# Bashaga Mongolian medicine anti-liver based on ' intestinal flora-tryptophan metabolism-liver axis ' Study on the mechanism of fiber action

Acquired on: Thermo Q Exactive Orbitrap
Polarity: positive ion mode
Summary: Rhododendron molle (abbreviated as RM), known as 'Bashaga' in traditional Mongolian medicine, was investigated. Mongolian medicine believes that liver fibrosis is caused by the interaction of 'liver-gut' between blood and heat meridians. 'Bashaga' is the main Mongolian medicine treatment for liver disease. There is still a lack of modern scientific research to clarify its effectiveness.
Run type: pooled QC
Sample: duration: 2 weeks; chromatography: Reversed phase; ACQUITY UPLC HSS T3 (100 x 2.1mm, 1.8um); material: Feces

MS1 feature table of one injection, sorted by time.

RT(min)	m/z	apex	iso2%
11.40	625.4439	6.2e5	-
11.40	587.4671	6.2e5	-
11.40	542.3173	5.9e5	-
11.40	638.5355	5.7e5	-
11.40	440.2280	5.4e5	-
11.40	397.3105	5.0e5	-
11.40	324.2017	4.5e5	-
11.40	659.4842	4.3e5	-
11.40	199.1807	3.9e5	-
11.40	604.5006	3.9e5	-
11.40	501.3554	3.8e5	-
11.40	162.1126	3.7e5	-
11.40	301.1258	3.6e5	-
11.40	595.4339	3.6e5	-
11.40	623.4279	3.1e5	-
11.40	658.4742	3.0e5	-
11.40	315.1780	2.9e5	-
11.40	657.4336	2.9e5	-
11.40	309.2425	2.8e5	-
11.40	291.2321	2.8e5	-
11.40	574.4160	2.8e5	-
11.40	570.4215	2.7e5	-
11.40	409.3103	2.7e5	-
11.40	174.1279	2.7e5	-
11.40	461.2882	2.5e5	-
11.40	257.1148	2.5e5	-
11.40	515.3714	2.4e5	-
11.40	447.2567	2.4e5	-
11.40	126.0665	2.4e5	-
11.40	612.3238	2.4e5	-
11.40	260.9318	2.1e5	-
11.40	331.2067	2.1e5	-
11.40	178.9910	2.1e5	-
11.40	341.2666	1.8e5	-
11.44	417.3002	7.8e5	-
11.44	587.4096	5.7e5	-
11.44	620.4884	3.0e5	-
11.44	173.0857	2.6e5	-
11.44	422.2751	2.3e5	-
11.44	751.3709	2.2e5	-
11.44	245.2308	2.0e5	-
11.44	201.2506	2.0e5	-
11.44	210.9980	1.9e5	-
11.44	515.4118	1.8e5	-
11.44	241.1046	1.7e5	-
11.44	345.7059	1.7e5	-
11.44	158.1542	1.7e5	-
11.44	243.9417	1.6e5	-
11.48	675.4795	2.5e5	-
11.48	451.3185	2.1e5	-
11.48	854.8692	1.8e5	-
11.51	281.2477	8.4e5	-
11.51	261.2213	7.3e5	-
11.51	423.3622	4.5e5	-
11.55	411.3624	2.0e6	-
11.55	482.3370	1.9e6	-
11.55	165.0913	8.5e5	-
11.55	441.3730	7.9e5	-
11.55	577.4829	7.8e5	-
11.55	439.3199	5.9e5	-
11.55	112.5198	5.2e5	-
11.55	594.4811	4.2e5	-
11.55	636.5195	4.1e5	-
11.55	639.5383	2.6e5	-
11.55	355.2460	2.0e5	-
11.55	146.1540	2.0e5	-
11.55	443.8076	1.6e5	-
11.58	171.1493	1.8e6	-
11.58	350.3418	9.6e5	-
11.58	498.2700	4.4e5	-
11.58	484.2754	4.0e5	-
11.58	200.2675	2.1e5	-
11.58	303.2725	1.8e5	-
11.62	419.3520	6.5e5	-
11.62	310.3106	6.3e5	-
11.62	256.2638	5.5e5	-
11.62	354.1912	4.9e5	-
11.62	408.3698	3.7e5	-
11.62	622.5037	3.0e5	-
11.62	476.4105	2.7e5	-
11.62	103.0952	2.4e5	-
11.62	637.4416	2.2e5	-
11.62	279.1591	2.2e5	-
11.62	513.4193	1.9e5	-
11.65	200.2294	1.3e6	-
11.65	442.3016	4.0e5	-
11.65	200.2128	2.1e5	-
11.65	797.0787	2.0e5	-
11.65	659.3536	2.0e5	-
11.65	210.1573	1.6e5	-
11.69	432.3600	2.0e6	-
11.69	469.3293	1.5e6	-
11.69	454.3416	1.2e6	-
11.69	413.3416	1.1e6	-
11.69	414.3477	6.7e5	-
11.69	429.3364	6.0e5	-
11.69	144.1385	1.8e5	-
11.72	399.3260	1.2e6	-
11.72	443.2962	2.9e5	-
11.72	619.4917	2.8e5	-
11.72	151.0755	2.3e5	-
11.72	330.3002	2.1e5	-
11.72	463.3788	1.5e5	-
11.76	130.1542	8.8e5	-
11.76	600.4153	7.6e5	-
11.76	545.3237	5.1e5	-
11.76	649.5012	4.7e5	-
11.76	644.4217	4.2e5	-
11.76	573.3171	2.7e5	-
11.76	270.3310	2.5e5	-
11.76	200.2162	2.2e5	-
11.76	202.2384	1.8e5	-
11.80	528.3381	1.8e6	-
11.80	393.3517	1.3e6	-
11.80	411.3260	1.3e6	-
11.80	555.4047	1.1e6	-
11.80	383.3308	7.6e5	-
11.80	600.3590	5.8e5	-
11.80	689.3997	5.7e5	-
11.80	424.3271	5.6e5	-
11.80	189.1640	5.1e5	-
11.80	217.1953	4.7e5	-
11.80	855.1210	4.6e5	-
11.80	747.4429	4.5e5	-
11.80	471.2994	4.1e5	-
11.80	412.2542	4.0e5	-
11.80	214.2168	3.9e5	-
11.80	200.2558	3.5e5	-
11.80	599.4105	3.3e5	-
11.80	611.4645	3.1e5	-
11.80	248.1494	3.0e5	-
11.80	557.4438	2.9e5	-
11.80	606.4253	2.8e5	-
11.80	174.1279	2.7e5	-
11.80	130.1676	2.7e5	-
11.80	440.2856	2.6e5	-
11.80	717.3955	2.5e5	-
11.80	201.2304	2.4e5	-
11.80	173.2096	2.4e5	-
11.80	761.5811	2.3e5	-
11.80	426.2340	2.2e5	-
11.80	797.3296	2.1e5	-
11.80	410.3112	2.1e5	-
11.80	389.2483	2.1e5	-
11.80	359.2035	2.1e5	-
11.83	401.3417	1.8e6	-
11.83	431.3521	1.1e6	-
11.83	423.3236	9.7e5	-
11.83	412.2331	4.4e5	-
11.83	177.1639	3.3e5	-
11.83	382.2434	3.0e5	-
11.83	588.4701	2.9e5	-
11.83	325.2888	2.7e5	-
11.83	365.3207	2.6e5	-
11.83	526.3956	2.6e5	-
11.83	188.9788	2.5e5	-
11.83	216.2325	2.5e5	-
11.83	625.4795	2.5e5	-
11.83	659.4841	2.4e5	-
11.83	679.5020	2.4e5	-
11.83	671.4850	2.3e5	-
11.83	774.4837	2.0e5	-
11.83	701.4814	2.0e5	-
11.83	542.3899	1.7e5	-
11.87	586.3797	9.7e5	-
11.87	423.3622	8.5e5	-
11.87	647.4855	7.9e5	-
11.87	112.5200	7.2e5	-
11.87	855.3710	6.9e5	-
11.87	441.3731	6.6e5	-
11.87	689.5239	4.8e5	-
11.87	853.8821	4.3e5	-
11.87	559.5171	4.2e5	-
11.87	804.6047	3.6e5	-
11.87	630.4059	3.4e5	-
11.87	854.1318	3.2e5	-
11.87	856.3596	3.0e5	-
11.87	558.3854	2.9e5	-
11.87	775.4370	2.8e5	-
11.87	848.6298	2.5e5	-
11.87	821.6027	2.3e5	-
11.87	855.8721	2.3e5	-
11.87	864.6239	2.2e5	-
11.87	626.4469	2.2e5	-
11.87	389.2146	2.1e5	-
11.87	706.0168	1.8e5	-
11.87	751.3717	1.8e5	-
11.87	179.0639	1.6e5	-
11.90	319.2633	3.2e5	-
11.90	145.9857	3.2e5	-
11.94	133.0331	3.1e5	-
11.94	121.0652	2.2e5	-
11.97	112.0510	6.8e5	-
11.97	640.4578	2.5e5	-
11.97	140.9854	2.3e5	-
11.97	142.9913	2.1e5	-
11.97	279.1591	1.6e5	-
12.01	645.4122	7.7e5	-
12.01	397.3468	6.2e5	-
12.01	125.0842	3.8e5	-
